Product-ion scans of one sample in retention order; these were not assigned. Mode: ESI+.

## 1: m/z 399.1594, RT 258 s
**TOP (> 50 %)** 340.118 / 367.105
**HIGH (20–50 %)** 279.094 / 280.099 / 296.128 / 308.093 / 309.176 / 335.079 / 355.140 / 368.109

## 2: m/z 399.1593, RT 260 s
**TOP (> 50 %)** 308.093 / 340.119 / 367.108
**HIGH (20–50 %)** 280.100 / 341.125 / 368.109
**MID (5–20 %)** 307.087 / 323.119 / 339.111 / 355.141

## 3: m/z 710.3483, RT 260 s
**TOP (> 50 %)** 692.287
**HIGH (20–50 %)** 353.166 / 380.121 / 437.193 / 554.231 / 569.233 / 609.244 / 615.256 / 656.321 / 694.279

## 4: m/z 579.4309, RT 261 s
**TOP (> 50 %)** 291.162 / 309.173 / 327.184
**HIGH (20–50 %)** 292.163 / 561.381
**MID (5–20 %)** 215.056 / 293.209 / 307.189 / 310.181 / 543.369

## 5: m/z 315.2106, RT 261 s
**TOP (> 50 %)** 122.103 / 215.062 / 235.097 / 275.197 / 299.197 / 313.174
**HIGH (20–50 %)** 110.971 / 235.134 / 243.148 / 313.211

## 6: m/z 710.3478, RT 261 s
**TOP (> 50 %)** 353.163 / 391.211 / 436.196 / 692.285 / 693.291 / 708.282
**HIGH (20–50 %)** 398.143 / 554.225 / 642.247 / 694.281

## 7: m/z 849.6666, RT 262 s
**TOP (> 50 %)** 291.163 / 309.173 / 579.392
**HIGH (20–50 %)** 310.177 / 580.394
**MID (5–20 %)** 292.165 / 315.187 / 327.185 / 561.381 / 581.394

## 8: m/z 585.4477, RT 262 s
**TOP (> 50 %)** 315.190
**HIGH (20–50 %)** 316.193
**MID (5–20 %)** 295.154 / 313.173 / 317.194 / 549.399 / 565.391
**LOW (≤ 5 %)** 97.055 / 309.174 / 425.344

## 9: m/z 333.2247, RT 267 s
**TOP (> 50 %)** 245.118 / 331.194
**HIGH (20–50 %)** 133.064 / 168.001 / 197.139 / 235.113 / 290.210 / 291.211 / 301.923 / 315.223

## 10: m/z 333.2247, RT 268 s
**TOP (> 50 %)** 113.097 / 171.004 / 173.094 / 177.089 / 194.244 / 257.035 / 269.957 / 282.734 / 299.194 / 331.183

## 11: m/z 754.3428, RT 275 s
**TOP (> 50 %)** 103.985 / 229.864 / 300.083 / 303.128 / 332.146 / 598.218 / 710.254 / 711.284 / 736.275 / 750.291

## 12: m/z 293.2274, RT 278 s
**TOP (> 50 %)** 291.190
**HIGH (20–50 %)** 160.134
**MID (5–20 %)** 115.040 / 132.056 / 140.107 / 148.125 / 149.096 / 158.966 / 193.082 / 223.093

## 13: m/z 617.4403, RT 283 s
**TOP (> 50 %)** 331.186
**HIGH (20–50 %)** 332.189
**MID (5–20 %)** 205.081 / 213.097 / 217.084 / 257.113 / 258.111 / 309.208 / 313.176 / 333.200

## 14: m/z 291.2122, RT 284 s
**TOP (> 50 %)** 137.092 / 158.119 / 160.133
**HIGH (20–50 %)** 47.917 / 109.100 / 155.105 / 183.166 / 211.068 / 253.129 / 276.069

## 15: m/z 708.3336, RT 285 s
**TOP (> 50 %)** 221.089 / 291.193 / 292.182 / 293.197 / 380.119 / 437.198 / 443.244 / 611.235 / 661.359 / 664.255

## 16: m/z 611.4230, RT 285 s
**TOP (> 50 %)** 211.063 / 229.075 / 307.157 / 325.168 / 343.178
**HIGH (20–50 %)** 247.087
**MID (5–20 %)** 199.065 / 326.170 / 344.184 / 383.174

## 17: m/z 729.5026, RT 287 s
**TOP (> 50 %)** 309.202 / 383.219 / 443.239
**HIGH (20–50 %)** 444.243
**MID (5–20 %)** 149.094 / 207.098 / 310.205 / 384.220 / 401.235 / 445.247

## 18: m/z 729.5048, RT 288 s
**TOP (> 50 %)** 309.205 / 443.240
**HIGH (20–50 %)** 383.218 / 444.242
**MID (5–20 %)** 207.097 / 310.206 / 323.196 / 384.224 / 441.297 / 461.253

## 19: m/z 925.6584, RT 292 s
**TOP (> 50 %)** 922.007
**HIGH (20–50 %)** 229.075 / 313.174 / 325.168 / 639.382 / 923.010
**MID (5–20 %)** 331.177 / 349.166 / 353.165 / 640.380

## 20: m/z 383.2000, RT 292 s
**TOP (> 50 %)** 309.203
**HIGH (20–50 %)** 207.099
**MID (5–20 %)** 127.109 / 139.107 / 163.112 / 247.083 / 268.226 / 301.206 / 347.292 / 381.267

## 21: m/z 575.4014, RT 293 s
**TOP (> 50 %)** 291.193
**MID (5–20 %)** 292.195 / 309.203
**LOW (≤ 5 %)** 207.099 / 293.203 / 307.163 / 325.168

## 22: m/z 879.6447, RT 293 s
**TOP (> 50 %)** 325.169 / 479.266 / 593.371
**HIGH (20–50 %)** 229.076 / 307.158 / 313.176 / 343.178 / 344.181 / 463.289 / 594.376

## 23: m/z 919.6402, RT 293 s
**TOP (> 50 %)** 313.177 / 405.153 / 633.362 / 634.365 / 639.381
**HIGH (20–50 %)** 229.078 / 343.182 / 349.163 / 480.276 / 619.347

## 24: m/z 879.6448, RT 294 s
**TOP (> 50 %)** 313.175 / 325.168 / 343.179 / 593.370
**HIGH (20–50 %)** 307.158 / 367.193 / 479.268 / 480.274 / 575.358 / 594.375

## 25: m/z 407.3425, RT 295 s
**TOP (> 50 %)** 309.201
**HIGH (20–50 %)** 207.099 / 229.075
**MID (5–20 %)** 183.077 / 310.206 / 325.173 / 331.182 / 371.306 / 389.297 / 405.293

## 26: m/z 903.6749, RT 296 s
**TOP (> 50 %)** 331.186
**HIGH (20–50 %)** 229.080 / 313.175 / 332.189 / 617.399 / 618.404
**MID (5–20 %)** 217.082 / 230.085 / 326.173
**LOW (≤ 5 %)** 211.064

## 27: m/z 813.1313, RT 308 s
**TOP (> 50 %)** 417.033 / 419.031
**HIGH (20–50 %)** 381.057 / 421.027
**MID (5–20 %)** 382.057 / 383.058 / 418.036 / 420.040 / 422.042 / 437.062

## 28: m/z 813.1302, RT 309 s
**TOP (> 50 %)** 417.033 / 419.030
**HIGH (20–50 %)** 249.102 / 381.055 / 383.052 / 418.034 / 420.032 / 421.028
**MID (5–20 %)** 307.060 / 417.091

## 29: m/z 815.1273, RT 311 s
**TOP (> 50 %)** 417.032 / 419.028
**HIGH (20–50 %)** 381.056 / 383.053 / 421.025
**MID (5–20 %)** 307.063 / 382.059 / 384.053 / 418.037 / 420.031

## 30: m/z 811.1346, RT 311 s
**TOP (> 50 %)** 417.032 / 419.030
**HIGH (20–50 %)** 381.053 / 418.035
**MID (5–20 %)** 249.111 / 271.088 / 382.059 / 383.054 / 420.035 / 421.027

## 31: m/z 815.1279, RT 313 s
**TOP (> 50 %)** 417.032 / 419.029
**HIGH (20–50 %)** 381.055 / 383.053 / 420.032 / 421.027
**MID (5–20 %)** 271.086 / 382.055 / 418.035 / 422.031

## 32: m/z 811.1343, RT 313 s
**TOP (> 50 %)** 417.032 / 419.029
**HIGH (20–50 %)** 381.055 / 383.050
**MID (5–20 %)** 249.104 / 271.086 / 382.059 / 418.035 / 420.030 / 421.025

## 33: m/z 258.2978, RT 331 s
**TOP (> 50 %)** 91.922 / 105.066 / 109.096 / 119.086 / 135.044 / 145.975 / 154.117 / 165.088 / 189.164 / 247.108

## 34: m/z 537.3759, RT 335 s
**TOP (> 50 %)** 323.147
**HIGH (20–50 %)** 153.051 / 193.082 / 324.153
**MID (5–20 %)** 168.173 / 254.123 / 323.058 / 338.180 / 460.956 / 464.209

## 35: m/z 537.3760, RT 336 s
**TOP (> 50 %)** 323.148
**HIGH (20–50 %)** 324.153
**MID (5–20 %)** 133.981 / 292.087 / 297.186 / 341.205 / 356.675 / 367.223 / 427.243 / 498.473

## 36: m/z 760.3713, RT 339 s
**TOP (> 50 %)** 199.042 / 226.953 / 462.158 / 575.242 / 635.455 / 651.261 / 668.822 / 698.291 / 716.284 / 717.298

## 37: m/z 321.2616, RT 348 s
**TOP (> 50 %)** 164.075 / 189.162 / 223.166 / 301.218 / 319.191
**HIGH (20–50 %)** 145.101 / 170.112 / 203.141 / 219.175 / 277.014

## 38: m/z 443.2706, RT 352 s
**TOP (> 50 %)** 165.094 / 199.143 / 250.076 / 327.908 / 332.329 / 344.234 / 353.249 / 384.382 / 414.505 / 419.189

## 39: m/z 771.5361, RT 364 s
**TOP (> 50 %)** 195.040 / 200.948 / 226.962 / 271.017 / 382.256 / 459.819 / 484.295 / 563.159 / 767.505 / 769.266

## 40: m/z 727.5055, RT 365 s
**TOP (> 50 %)** 183.094 / 217.122 / 311.088 / 317.122 / 332.168 / 387.241 / 419.182 / 649.440 / 684.280 / 706.263

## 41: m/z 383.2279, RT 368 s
**TOP (> 50 %)** 181.120 / 199.040 / 232.132 / 253.158 / 303.148 / 325.044 / 326.402 / 327.141 / 335.188 / 379.244

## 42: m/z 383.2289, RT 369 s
**TOP (> 50 %)** 158.970 / 173.053 / 221.193 / 262.229 / 294.310 / 327.151 / 351.666
**HIGH (20–50 %)** 196.781 / 271.165 / 359.207

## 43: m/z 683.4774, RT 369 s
**TOP (> 50 %)** 218.070 / 249.084 / 340.289 / 371.159 / 526.788 / 532.843 / 540.337 / 548.206 / 576.319 / 599.174

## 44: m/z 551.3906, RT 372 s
**TOP (> 50 %)** 107.962 / 164.081 / 183.194 / 196.126 / 329.190 / 340.969 / 419.933 / 441.316 / 465.239 / 549.171

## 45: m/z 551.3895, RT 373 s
**TOP (> 50 %)** 160.109 / 202.067 / 288.161 / 310.057 / 350.150 / 451.182 / 455.665 / 465.245 / 495.571 / 507.074

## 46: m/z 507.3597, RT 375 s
**TOP (> 50 %)** 200.101 / 421.242
**HIGH (20–50 %)** 133.069 / 226.025 / 243.124 / 299.095 / 337.981 / 419.175 / 438.716 / 467.794

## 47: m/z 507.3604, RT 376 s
**TOP (> 50 %)** 421.214 / 460.180
**HIGH (20–50 %)** 127.040 / 171.060 / 209.114 / 216.092 / 243.128 / 297.092 / 357.655 / 446.275

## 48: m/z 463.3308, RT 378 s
**TOP (> 50 %)** 187.145 / 188.069 / 192.910 / 365.143 / 377.184 / 378.676 / 382.118 / 410.121 / 418.969 / 426.176

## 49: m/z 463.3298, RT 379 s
**TOP (> 50 %)** 337.163 / 404.849
**HIGH (20–50 %)** 146.008 / 171.081 / 199.095 / 254.974 / 420.879 / 425.025 / 428.741 / 429.990

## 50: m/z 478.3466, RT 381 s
**TOP (> 50 %)** 121.108 / 125.060 / 158.968 / 295.075 / 405.223 / 433.146 / 434.260 / 459.147
**HIGH (20–50 %)** 274.093 / 354.202

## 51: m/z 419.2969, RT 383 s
**TOP (> 50 %)** 91.054 / 286.118 / 308.875 / 333.051 / 336.190 / 337.238 / 366.131 / 380.184 / 389.175 / 392.689

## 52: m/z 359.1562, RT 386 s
**TOP (> 50 %)** 220.934 / 288.920 / 323.160 / 324.163 / 341.203
**HIGH (20–50 %)** 125.105 / 265.822 / 290.944 / 313.170 / 357.139

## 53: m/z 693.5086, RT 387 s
**TOP (> 50 %)** 359.137
**HIGH (20–50 %)** 360.143 / 361.137
**MID (5–20 %)** 158.963 / 220.937 / 228.939 / 230.858 / 323.159 / 355.867 / 424.902

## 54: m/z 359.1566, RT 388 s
**TOP (> 50 %)** 229.078 / 323.163
**HIGH (20–50 %)** 94.938 / 151.046 / 212.094 / 220.933 / 290.127 / 292.141 / 324.170 / 327.062

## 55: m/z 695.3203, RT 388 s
**TOP (> 50 %)** 359.138
**HIGH (20–50 %)** 361.137
**MID (5–20 %)** 231.854 / 288.924 / 324.164 / 360.144 / 361.055 / 362.175 / 363.154 / 693.466

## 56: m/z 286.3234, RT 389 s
**TOP (> 50 %)** 113.973 / 270.059 / 284.295
**HIGH (20–50 %)** 159.116 / 187.166 / 198.090 / 202.030 / 244.776 / 258.934 / 273.020

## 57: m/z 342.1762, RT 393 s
**TOP (> 50 %)** 144.013 / 147.115 / 229.174 / 231.853 / 263.141 / 265.215 / 266.142 / 301.039 / 301.160 / 302.158

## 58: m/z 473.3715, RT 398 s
**TOP (> 50 %)** 95.086 / 207.023 / 320.098 / 360.063 / 369.117 / 385.242 / 404.937 / 413.135 / 451.141 / 469.651

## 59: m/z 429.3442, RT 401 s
**TOP (> 50 %)** 119.084 / 191.174 / 214.918 / 226.952 / 268.897 / 319.225 / 350.241 / 353.242 / 387.224 / 415.243

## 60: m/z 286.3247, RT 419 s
**TOP (> 50 %)** 284.333
**HIGH (20–50 %)** 268.299 / 284.295
**MID (5–20 %)** 135.117 / 139.011 / 198.213 / 205.104 / 218.961 / 232.020 / 244.144

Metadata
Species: Cyanobacteria
Instrument: maXis
Preparation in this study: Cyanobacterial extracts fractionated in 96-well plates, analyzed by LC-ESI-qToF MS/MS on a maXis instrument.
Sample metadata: method: LC-ESI-qToF MS/MS, maXis
Title: Cyanobacteria
Accession: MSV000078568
